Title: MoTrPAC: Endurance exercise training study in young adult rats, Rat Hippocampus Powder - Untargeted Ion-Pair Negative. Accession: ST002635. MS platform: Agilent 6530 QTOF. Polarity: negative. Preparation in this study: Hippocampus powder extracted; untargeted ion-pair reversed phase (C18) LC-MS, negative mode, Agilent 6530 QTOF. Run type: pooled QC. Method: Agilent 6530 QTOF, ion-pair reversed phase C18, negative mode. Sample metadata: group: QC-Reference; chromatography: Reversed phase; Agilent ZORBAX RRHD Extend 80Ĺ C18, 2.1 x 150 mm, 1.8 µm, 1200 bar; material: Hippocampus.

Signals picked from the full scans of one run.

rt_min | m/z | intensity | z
2.84 | 156.944 | 9.5e2 | -
2.88 | 982.006 | 2.1e3 | -
2.89 | 217.854 | 8.6e2 | -
2.93 | 117.928 | 8.1e2 | -
2.98 | 982.998 | 7.4e2 | -
2.98 | 604.965 | 7.2e2 | -
3.03 | 1039.935 | 6.8e2 | -
3.04 | 611.926 | 8.4e2 | -
3.04 | 545.015 | 8.0e2 | -
3.08 | 534.925 | 8.1e2 | -
3.08 | 511.954 | 6.8e2 | -
3.09 | 605.914 | 7.5e2 | -
3.13 | 374.992 | 1.1e3 | -
3.13 | 703.003 | 7.6e2 | -
3.14 | 656.948 | 1.1e3 | -
3.14 | 558.963 | 1.0e3 | -
3.14 | 716.891 | 7.9e2 | -
3.14 | 562.985 | 7.3e2 | -
3.14 | 658.946 | 7.2e2 | -
3.16 | 463.012 | 1.3e3 | -
3.18 | 650.923 | 9.2e2 | -
3.18 | 640.967 | 7.3e2 | -
3.18 | 720.973 | 7.1e2 | -
3.19 | 381.009 | 8.4e2 | -
3.19 | 299.006 | 7.2e2 | -
3.19 | 675.952 | 7.0e2 | -
3.19 | 217.854 | 6.9e2 | -
3.21 | 712.878 | 1.0e3 | -
3.21 | 476.964 | 7.7e2 | -
3.21 | 482.982 | 6.7e2 | -
3.23 | 616.924 | 1.3e3 | -
3.23 | 676.935 | 9.5e2 | -
3.23 | 740.943 | 8.3e2 | -
3.24 | 800.886 | 7.9e2 | -
3.24 | 634.878 | 7.4e2 | -
3.24 | 435.965 | 7.1e2 | -
3.26 | 732.929 | 8.7e2 | -
3.26 | 534.917 | 8.4e2 | -
3.26 | 756.942 | 7.4e2 | -
3.28 | 682.956 | 8.3e2 | -
3.28 | 605.906 | 8.1e2 | -
3.28 | 687.912 | 7.9e2 | -
3.28 | 852.892 | 6.9e2 | -
3.29 | 556.971 | 1.9e3 | -
3.29 | 638.972 | 1.3e3 | -
3.29 | 576.938 | 9.7e2 | -
3.29 | 634.925 | 8.6e2 | -
3.29 | 636.882 | 8.4e2 | -
3.31 | 529.921 | 1.3e3 | -
3.31 | 511.950 | 9.6e2 | -
3.31 | 422.997 | 9.6e2 | -
3.31 | 618.925 | 9.2e2 | -
3.31 | 612.912 | 8.2e2 | -
3.31 | 662.985 | 7.2e2 | -
3.33 | 592.941 | 9.7e2 | -
3.33 | 538.998 | 9.5e2 | -
3.33 | 532.918 | 8.8e2 | -
3.33 | 532.979 | 7.5e2 | -
3.33 | 722.963 | 6.8e2 | -
3.34 | 598.957 | 1.4e3 | -
3.34 | 593.953 | 1.0e3 | -
3.34 | 632.959 | 7.6e2 | -
3.34 | 558.968 | 7.2e2 | -
3.36 | 656.951 | 1.3e3 | -
3.36 | 690.910 | 8.4e2 | -
3.39 | 776.912 | 8.2e2 | -
3.43 | 159.940 | 1.1e3 | -
3.43 | 811.895 | 6.8e2 | -
3.44 | 610.906 | 8.9e2 | -
3.44 | 718.928 | 8.7e2 | -
3.44 | 707.881 | 7.1e2 | -
3.46 | 534.931 | 8.1e2 | -
3.48 | 580.986 | 9.0e2 | -
3.48 | 635.936 | 7.1e2 | -
3.49 | 498.983 | 1.1e3 | -
3.49 | 616.920 | 9.5e2 | -
3.51 | 217.003 | 1.8e3 | -
3.51 | 1040.040 | 1.0e3 | -
3.51 | 593.950 | 7.5e2 | -
3.53 | 529.925 | 1.3e3 | -
3.53 | 516.956 | 1.1e3 | -
3.53 | 234.975 | 1.1e3 | -
3.53 | 680.958 | 1.0e3 | -
3.53 | 505.001 | 8.0e2 | -
3.53 | 554.879 | 7.4e2 | -
3.53 | 705.887 | 6.7e2 | -
3.54 | 616.932 | 1.1e3 | -
3.54 | 1039.931 | 1.1e3 | -
3.54 | 692.919 | 7.7e2 | -
3.54 | 511.953 | 7.1e2 | -
3.54 | 429.951 | 7.1e2 | -
3.54 | 621.000 | 7.0e2 | -
3.54 | 1080.944 | 6.9e2 | -
3.56 | 482.981 | 7.5e2 | -
3.58 | 201.958 | 7.5e2 | -
3.58 | 443.035 | 6.7e2 | -
3.59 | 940.000 | 1.6e3 | -
3.63 | 134.895 | 1.3e3 | -
3.64 | 982.020 | 1.1e3 | -
3.66 | 414.127 | 1.2e3 | -
3.66 | 515.046 | 1.1e3 | -
3.66 | 725.035 | 1.0e3 | -
3.66 | 1101.046 | 9.0e2 | 1
3.66 | 913.048 | 8.8e2 | 1
3.66 | 745.011 | 8.7e2 | -
3.66 | 538.031 | 8.6e2 | -
3.66 | 467.040 | 7.4e2 | -
3.68 | 721.026 | 9.4e2 | -
3.68 | 722.028 | 9.1e2 | -
3.68 | 1076.058 | 8.6e2 | -
3.68 | 1116.014 | 8.2e2 | 1
3.69 | 183.971 | 2.1e3 | -
3.69 | 331.047 | 1.7e3 | -
3.69 | 315.081 | 1.1e3 | -
3.69 | 201.982 | 1.1e3 | -
3.69 | 718.021 | 8.6e2 | -
3.69 | 337.063 | 8.6e2 | -
3.69 | 132.924 | 8.5e2 | -
3.69 | 540.033 | 8.3e2 | -
3.69 | 516.048 | 8.0e2 | -
3.69 | 1113.010 | 7.5e2 | 1
3.69 | 885.045 | 7.2e2 | -
3.71 | 353.028 | 1.3e3 | -
3.71 | 522.063 | 1.2e3 | -
3.71 | 700.046 | 1.0e3 | 1
3.71 | 215.960 | 1.0e3 | -
3.71 | 907.032 | 9.7e2 | 1
3.71 | 911.035 | 9.4e2 | -
3.71 | 346.012 | 9.1e2 | -
3.71 | 910.038 | 8.9e2 | -
3.71 | 723.025 | 8.8e2 | -
3.71 | 891.064 | 8.2e2 | 1
3.71 | 1094.030 | 8.2e2 | 1
3.71 | 706.062 | 8.1e2 | -
3.71 | 906.026 | 7.7e2 | -
3.71 | 884.051 | 7.2e2 | -
3.73 | 1111.004 | 8.1e2 | -
3.73 | 955.974 | 7.7e2 | -
3.73 | 727.033 | 7.6e2 | -
3.73 | 916.049 | 7.1e2 | -
3.73 | 562.016 | 7.0e2 | -
3.73 | 723.032 | 6.9e2 | -
3.73 | 151.063 | 6.9e2 | -
3.73 | 888.051 | 6.8e2 | -
3.74 | 436.109 | 1.3e3 | -
3.74 | 102.057 | 1.1e3 | -
3.74 | 537.027 | 9.2e2 | -
3.74 | 147.050 | 8.6e2 | -
3.74 | 1098.044 | 7.1e2 | -
3.79 | 366.999 | 1.0e3 | -
3.84 | 134.895 | 1.4e3 | -
3.86 | 118.926 | 1.0e3 | -
3.87 | 102.976 | 1.8e3 | -
3.91 | 199.852 | 1.4e3 | -
3.91 | 1052.945 | 7.2e2 | -
3.92 | 117.929 | 8.4e2 | -
3.92 | 141.017 | 8.0e2 | -
3.94 | 574.943 | 7.6e2 | -
3.96 | 234.976 | 1.0e3 | -
3.97 | 732.931 | 8.1e2 | -
3.97 | 492.941 | 8.0e2 | -
3.97 | 714.959 | 6.9e2 | -
3.99 | 447.921 | 9.3e2 | -
3.99 | 673.937 | 6.9e2 | -
4.01 | 729.898 | 9.0e2 | -
4.01 | 674.943 | 7.7e2 | -
4.02 | 480.987 | 1.1e3 | -
4.02 | 580.982 | 8.0e2 | -
4.04 | 698.929 | 8.7e2 | -
4.04 | 558.967 | 8.3e2 | -
4.06 | 734.917 | 8.4e2 | -
4.07 | 576.944 | 7.6e2 | -
4.07 | 456.996 | 6.8e2 | -
4.09 | 130.945 | 1.4e3 | -
4.09 | 516.955 | 1.1e3 | -
4.09 | 498.984 | 9.9e2 | -
4.09 | 656.946 | 8.4e2 | -
4.09 | 374.992 | 7.3e2 | -
4.09 | 593.954 | 7.0e2 | -
4.09 | 792.916 | 6.9e2 | -
4.11 | 638.970 | 1.0e3 | -
4.11 | 692.918 | 9.4e2 | -
4.11 | 703.867 | 7.7e2 | -
4.11 | 675.950 | 7.3e2 | -
4.11 | 693.915 | 7.2e2 | -
4.12 | 556.969 | 1.2e3 | -
4.12 | 474.968 | 1.1e3 | -
4.12 | 201.959 | 8.9e2 | -
4.12 | 141.017 | 6.9e2 | -
4.12 | 614.920 | 6.8e2 | -
4.14 | 217.003 | 1.3e3 | -
4.14 | 687.913 | 1.1e3 | -
4.14 | 574.956 | 1.0e3 | -
4.14 | 429.947 | 1.0e3 | -
4.16 | 511.952 | 1.1e3 | -
4.16 | 532.920 | 8.9e2 | -
4.16 | 698.939 | 8.0e2 | -
4.16 | 531.921 | 7.7e2 | -
4.17 | 658.941 | 9.1e2 | -
4.17 | 124.008 | 7.5e2 | -
4.26 | 231.956 | 2.6e3 | -
4.27 | 115.921 | 7.6e2 | -
4.31 | 194.905 | 8.2e2 | -
4.32 | 266.947 | 2.4e3 | -
4.34 | 167.021 | 1.6e3 | -
4.34 | 183.016 | 1.6e3 | -
4.34 | 165.005 | 1.5e3 | -
4.42 | 197.032 | 1.1e3 | -
4.42 | 574.948 | 7.9e2 | -
4.42 | 687.910 | 6.8e2 | -
4.49 | 511.950 | 1.4e3 | -
4.49 | 707.876 | 7.4e2 | -
4.51 | 429.949 | 9.6e2 | -
4.52 | 607.902 | 6.8e2 | -
4.54 | 638.974 | 8.6e2 | -
4.54 | 480.984 | 8.3e2 | -
4.54 | 592.939 | 7.0e2 | -
4.54 | 729.906 | 6.9e2 | -
4.56 | 631.961 | 6.8e2 | -
4.57 | 516.955 | 9.2e2 | -
4.57 | 598.960 | 8.4e2 | -
4.57 | 156.945 | 7.2e2 | -
4.59 | 201.958 | 9.4e2 | -
4.59 | 586.040 | 7.2e2 | -
4.61 | 580.025 | 9.7e2 | -
4.61 | 1122.963 | 7.6e2 | -
4.62 | 124.008 | 1.4e3 | -
4.62 | 99.926 | 1.3e3 | -
4.62 | 716.972 | 8.0e2 | -
4.62 | 680.004 | 7.3e2 | -
4.64 | 117.930 | 8.5e2 | -
4.66 | 141.017 | 1.2e3 | -
4.66 | 486.068 | 1.0e3 | -
4.66 | 689.905 | 1.0e3 | -
4.66 | 480.050 | 9.6e2 | -
4.66 | 474.967 | 8.8e2 | -
4.66 | 717.965 | 7.0e2 | -
4.67 | 714.966 | 9.6e2 | -
4.67 | 792.971 | 8.6e2 | -
4.67 | 504.041 | 8.0e2 | -
4.69 | 605.908 | 1.0e3 | -
4.69 | 577.021 | 1.0e3 | -
4.69 | 498.024 | 7.4e2 | -
4.69 | 132.923 | 7.4e2 | -
4.72 | 118.926 | 1.6e3 | -
4.72 | 199.851 | 1.1e3 | -
4.72 | 404.065 | 9.5e2 | -
4.72 | 662.028 | 7.7e2 | -
4.74 | 634.974 | 7.3e2 | -
4.76 | 955.962 | 7.8e2 | -
4.77 | 217.003 | 1.4e3 | -
4.77 | 689.918 | 6.8e2 | -
4.81 | 1040.035 | 1.1e3 | -
4.82 | 480.983 | 7.6e2 | -
4.84 | 705.886 | 8.5e2 | -
4.84 | 667.860 | 7.0e2 | -
4.87 | 159.941 | 1.4e3 | -
4.87 | 156.945 | 7.5e2 | -
4.87 | 763.902 | 6.9e2 | -
4.89 | 605.036 | 1.5e3 | -
4.89 | 1080.941 | 7.8e2 | -
4.89 | 592.940 | 7.6e2 | -
4.89 | 374.993 | 6.7e2 | -
4.91 | 687.912 | 1.1e3 | -
4.91 | 569.103 | 9.2e2 | -
4.91 | 689.908 | 7.2e2 | -
4.96 | 429.951 | 1.0e3 | -
4.96 | 480.985 | 9.9e2 | -
4.96 | 788.901 | 7.3e2 | -
4.97 | 774.923 | 9.4e2 | -
4.97 | 662.927 | 8.0e2 | -
4.97 | 497.984 | 7.4e2 | -
4.99 | 573.968 | 9.4e2 | -
4.99 | 693.923 | 9.2e2 | -
4.99 | 631.955 | 8.5e2 | -
5.01 | 234.976 | 1.3e3 | -
5.04 | 692.914 | 7.6e2 | -
5.06 | 769.909 | 9.0e2 | -
5.06 | 607.906 | 8.7e2 | -
5.07 | 435.966 | 1.1e3 | -
5.07 | 463.014 | 9.1e2 | -
5.07 | 656.945 | 8.4e2 | -
5.07 | 613.924 | 8.0e2 | -
5.07 | 787.885 | 7.6e2 | -
5.07 | 538.998 | 7.0e2 | -
5.09 | 605.909 | 1.1e3 | -
5.09 | 742.864 | 7.1e2 | -
5.12 | 216.854 | 9.4e2 | -
5.12 | 525.003 | 8.0e2 | -
5.14 | 217.005 | 1.1e3 | -
5.14 | 656.957 | 8.0e2 | -
5.16 | 134.895 | 1.1e3 | -
5.16 | 199.852 | 9.8e2 | -
5.17 | 474.968 | 8.8e2 | -
5.17 | 802.819 | 7.0e2 | -
5.19 | 650.925 | 9.3e2 | -
5.21 | 729.897 | 1.0e3 | -
5.21 | 823.846 | 7.4e2 | -
5.24 | 291.989 | 7.3e2 | -
5.26 | 445.053 | 1.3e3 | -
5.27 | 447.921 | 9.6e2 | -
5.27 | 593.952 | 8.8e2 | -
5.27 | 707.881 | 8.1e2 | -
5.27 | 527.927 | 7.9e2 | -
5.27 | 756.939 | 7.7e2 | -
5.29 | 587.935 | 8.2e2 | -
5.29 | 673.951 | 7.5e2 | -
5.29 | 497.979 | 7.4e2 | -
5.29 | 580.985 | 7.2e2 | -
5.29 | 576.939 | 7.1e2 | -
5.31 | 529.924 | 1.5e3 | -
5.31 | 429.949 | 1.1e3 | -
5.31 | 556.969 | 1.1e3 | -
5.31 | 498.982 | 1.0e3 | -
5.31 | 558.963 | 7.2e2 | -
5.32 | 771.909 | 7.9e2 | -
5.32 | 674.945 | 7.9e2 | -
5.32 | 679.894 | 7.2e2 | -
5.34 | 217.003 | 1.3e3 | -
5.34 | 662.918 | 8.1e2 | -
5.39 | 603.908 | 8.9e2 | -
5.39 | 1122.959 | 7.6e2 | -
5.40 | 527.915 | 7.5e2 | -
5.44 | 117.929 | 8.1e2 | -
5.45 | 638.971 | 7.3e2 | -
5.47 | 429.949 | 1.1e3 | -
5.47 | 611.926 | 9.8e2 | -
5.47 | 656.869 | 7.6e2 | -
5.47 | 562.886 | 7.3e2 | -
5.54 | 531.921 | 8.0e2 | -
5.54 | 574.939 | 7.1e2 | -
5.57 | 603.908 | 1.0e3 | -
5.57 | 662.922 | 8.6e2 | -
5.57 | 823.858 | 6.8e2 | -
5.59 | 273.038 | 1.4e3 | -
5.59 | 704.907 | 8.6e2 | -
5.59 | 605.913 | 8.4e2 | -
5.60 | 99.926 | 1.4e3 | -
5.60 | 529.925 | 1.2e3 | -
5.60 | 586.936 | 1.1e3 | -
5.60 | 234.976 | 1.1e3 | -
5.62 | 485.031 | 2.0e3 | -
5.62 | 827.882 | 7.5e2 | -
5.64 | 130.944 | 2.1e3 | -
5.64 | 141.017 | 1.1e3 | -
5.64 | 433.178 | 7.5e2 | -
5.65 | 1122.961 | 2.6e3 | -
5.65 | 983.000 | 2.6e3 | -
5.65 | 201.958 | 1.5e3 | -
5.65 | 730.201 | 1.4e3 | -
5.65 | 748.129 | 1.2e3 | -
5.65 | 440.106 | 7.3e2 | -
5.65 | 521.047 | 6.8e2 | -
5.67 | 142.991 | 1.5e3 | -
5.67 | 586.098 | 1.2e3 | -
5.67 | 636.986 | 1.0e3 | -
5.67 | 475.010 | 1.0e3 | -
5.67 | 435.963 | 9.6e2 | -
5.67 | 613.920 | 8.2e2 | -
5.67 | 511.027 | 8.0e2 | -
5.67 | 668.944 | 7.6e2 | -
5.67 | 597.030 | 7.4e2 | -
5.69 | 554.983 | 1.4e3 | 1
5.69 | 382.031 | 9.7e2 | -
5.69 | 291.989 | 8.6e2 | -
5.69 | 530.929 | 7.8e2 | -
5.69 | 497.981 | 7.4e2 | -
5.69 | 573.968 | 7.1e2 | -
5.70 | 504.934 | 9.7e2 | -
5.70 | 384.027 | 8.0e2 | -
5.72 | 439.043 | 1.7e3 | -
5.74 | 685.910 | 9.9e2 | -
5.74 | 527.928 | 8.8e2 | -
5.74 | 251.973 | 7.3e2 | -
5.74 | 216.853 | 6.8e2 | -
5.77 | 132.924 | 1.1e3 | -
5.79 | 422.931 | 6.7e2 | -
5.87 | 191.020 | 1.8e3 | -
5.87 | 59.015 | 1.2e3 | -
5.89 | 310.202 | 1.8e3 | -
5.89 | 234.975 | 1.4e3 | -
5.95 | 298.024 | 1.7e3 | -
5.95 | 196.895 | 1.5e3 | -
5.97 | 582.068 | 2.4e3 | -
5.97 | 314.907 | 1.3e3 | -
5.97 | 702.026 | 1.2e3 | -
5.97 | 624.802 | 1.2e3 | -
5.97 | 178.884 | 9.6e2 | -
5.97 | 412.882 | 9.4e2 | -
5.97 | 842.734 | 8.4e2 | -
5.99 | 744.758 | 2.1e3 | -
5.99 | 292.923 | 2.0e3 | -
5.99 | 96.970 | 2.0e3 | -
5.99 | 800.003 | 1.9e3 | -
5.99 | 864.715 | 1.5e3 | -
5.99 | 618.162 | 1.5e3 | -
5.99 | 532.842 | 1.5e3 | -
5.99 | 652.800 | 1.4e3 | -
5.99 | 750.777 | 1.3e3 | -
5.99 | 630.818 | 1.0e3 | -
